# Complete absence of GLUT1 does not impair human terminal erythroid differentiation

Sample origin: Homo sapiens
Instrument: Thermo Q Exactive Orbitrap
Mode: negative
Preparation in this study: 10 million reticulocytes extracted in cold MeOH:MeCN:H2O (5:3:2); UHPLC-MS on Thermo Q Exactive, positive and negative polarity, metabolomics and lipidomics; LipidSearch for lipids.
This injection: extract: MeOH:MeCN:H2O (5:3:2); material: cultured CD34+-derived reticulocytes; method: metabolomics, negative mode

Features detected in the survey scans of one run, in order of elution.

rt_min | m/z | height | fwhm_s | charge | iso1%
0.13 | 304.9399 | 1.4e3 | 6 | - | -
0.13 | 217.8533 | 1.3e3 | 7 | - | -
0.13 | 197.1175 | 1.2e3 | 7 | - | -
0.14 | 162.9668 | 7.9e3 | 5 | - | -
0.14 | 99.0072 | 2.0e3 | 5 | - | -
0.14 | 266.9414 | 1.7e3 | 5 | - | -
0.14 | 184.9670 | 1.5e3 | 7 | - | -
0.14 | 246.8906 | 1.2e3 | 5 | - | -
0.15 | 141.0180 | 2.0e3 | 3 | - | -
0.15 | 240.0639 | 1.8e3 | 5 | - | -
0.15 | 97.0280 | 1.5e3 | 5 | - | -
0.15 | 138.0548 | 1.2e3 | 3 | - | -
0.15 | 266.8618 | 1.1e3 | 5 | - | -
0.15 | 731.1768 | 1.0e3 | 5 | - | -
0.16 | 198.9308 | 1.1e3 | 6 | - | -
0.16 | 314.8854 | 1.1e3 | 3 | - | -
0.17 | 315.8938 | 1.1e3 | 7 | - | -
0.18 | 114.9326 | 1.7e4 | 5 | - | -
0.18 | 730.1786 | 1.8e3 | 8 | - | -
0.18 | 640.1285 | 1.6e3 | 6 | - | -
0.18 | 320.8614 | 1.5e3 | 7 | - | -
0.18 | 445.0847 | 1.5e3 | 8 | - | -
0.18 | 817.1579 | 1.5e3 | 5 | - | -
0.18 | 151.0502 | 1.4e3 | 12 | - | -
0.18 | 205.9733 | 1.3e3 | 3 | - | -
0.18 | 262.9074 | 1.2e3 | 6 | - | -
0.19 | 196.9886 | 2.0e3 | 12 | - | -
0.19 | 153.0910 | 1.6e3 | 9 | - | -
0.19 | 804.1075 | 1.4e3 | 6 | - | -
0.19 | 144.0735 | 1.4e3 | 20 | - | -
0.19 | 163.0219 | 1.4e3 | 4 | - | -
0.19 | 224.9154 | 1.0e3 | 7 | - | -
0.19 | 115.0750 | 1.5e4 | 6 | - | -
0.19 | 108.0200 | 1.3e3 | 11 | - | -
0.19 | 200.9443 | 9.6e2 | 5 | - | -
0.19 | 180.9511 | 8.8e2 | 3 | - | -
0.20 | 162.9668 | 6.9e3 | 2 | - | -
0.20 | 152.8854 | 3.9e3 | 4 | - | -
0.20 | 248.9134 | 1.8e3 | 27 | - | -
0.20 | 673.0989 | 1.0e3 | 3 | - | -
0.21 | 114.9326 | 1.4e4 | 2 | - | -
0.21 | 581.1401 | 1.7e3 | 6 | - | -
0.21 | 204.9031 | 1.4e3 | 5 | - | -
0.22 | 507.1211 | 3.0e3 | 7 | - | -
0.22 | 228.0298 | 1.8e3 | 13 | - | -
0.22 | 91.0278 | 1.8e3 | 21 | - | -
0.22 | 298.0466 | 1.6e3 | 8 | - | -
0.22 | 90.0082 | 1.6e3 | 4 | - | -
0.22 | 172.8887 | 1.4e3 | 5 | - | -
0.22 | 112.0026 | 1.4e3 | 15 | - | -
0.22 | 317.8901 | 1.2e3 | 4 | - | -
0.23 | 237.9161 | 1.1e3 | 5 | - | -
0.24 | 116.9710 | 1.4e4 | 13 | - | -
0.24 | 150.8883 | 1.3e4 | 7 | - | -
0.24 | 151.8885 | 1.7e3 | 5 | - | -
0.24 | 220.9358 | 1.7e3 | 10 | - | -
0.24 | 174.8599 | 1.6e3 | 7 | - | -
0.24 | 191.1069 | 1.2e3 | 4 | - | -
0.24 | 241.0624 | 1.2e3 | 9 | - | -
0.24 | 210.8482 | 1.1e3 | 8 | - | -
0.24 | 169.0614 | 1.1e3 | 6 | - | -
0.24 | 262.9611 | 9.9e2 | 4 | - | -
0.24 | 163.0390 | 1.7e3 | 27 | - | -
0.24 | 176.8867 | 1.7e3 | 14 | - | -
0.24 | 266.8619 | 1.4e3 | 9 | - | -
0.24 | 141.0544 | 1.2e3 | 7 | - | -
0.25 | 158.0893 | 2.7e3 | 15 | - | -
0.25 | 177.8590 | 1.7e3 | 11 | - | -
0.25 | 146.9956 | 1.6e3 | 7 | - | -
0.25 | 258.9421 | 1.3e3 | 8 | - | -
0.26 | 118.9254 | 6.7e3 | 3 | - | -
0.26 | 104.9524 | 4.4e3 | 10 | - | -
0.26 | 183.1017 | 2.6e3 | 21 | - | -
0.26 | 196.9349 | 1.8e3 | 20 | - | -
0.26 | 168.9720 | 1.7e3 | 11 | - | -
0.26 | 314.9688 | 1.6e3 | 19 | - | -
0.26 | 160.0146 | 1.6e3 | 10 | - | -
0.26 | 262.8718 | 1.5e3 | 7 | - | -
0.26 | 109.0280 | 1.5e3 | 3 | - | -
0.26 | 221.1209 | 1.4e3 | 10 | - | -
0.26 | 96.9833 | 1.3e3 | 6 | - | -
0.26 | 179.9020 | 1.2e3 | 2 | - | -
0.26 | 300.9531 | 1.1e3 | 4 | - | -
0.27 | 158.8919 | 5.5e3 | 3 | - | -
0.27 | 137.0231 | 4.6e3 | 21 | - | -
0.27 | 152.9770 | 4.2e3 | 17 | - | -
0.27 | 231.0213 | 2.1e3 | 7 | - | -
0.27 | 212.8489 | 1.6e3 | 12 | - | -
0.27 | 218.8949 | 1.6e3 | 16 | - | -
0.27 | 159.9782 | 1.6e3 | 17 | - | -
0.27 | 187.1330 | 1.4e3 | 19 | - | -
0.27 | 198.8961 | 1.4e3 | 2 | - | -
0.27 | 199.0968 | 1.4e3 | 3 | - | -
0.27 | 119.0336 | 1.4e3 | 9 | - | -
0.27 | 187.0134 | 1.1e3 | 5 | - | -
0.27 | 198.8653 | 9.5e2 | 4 | - | -
0.27 | 314.8855 | 8.4e2 | 6 | - | -
0.28 | 114.9326 | 1.8e4 | 18 | - | -
0.28 | 162.9669 | 9.1e3 | 5 | - | -
0.28 | 156.9421 | 1.8e3 | 14 | - | -
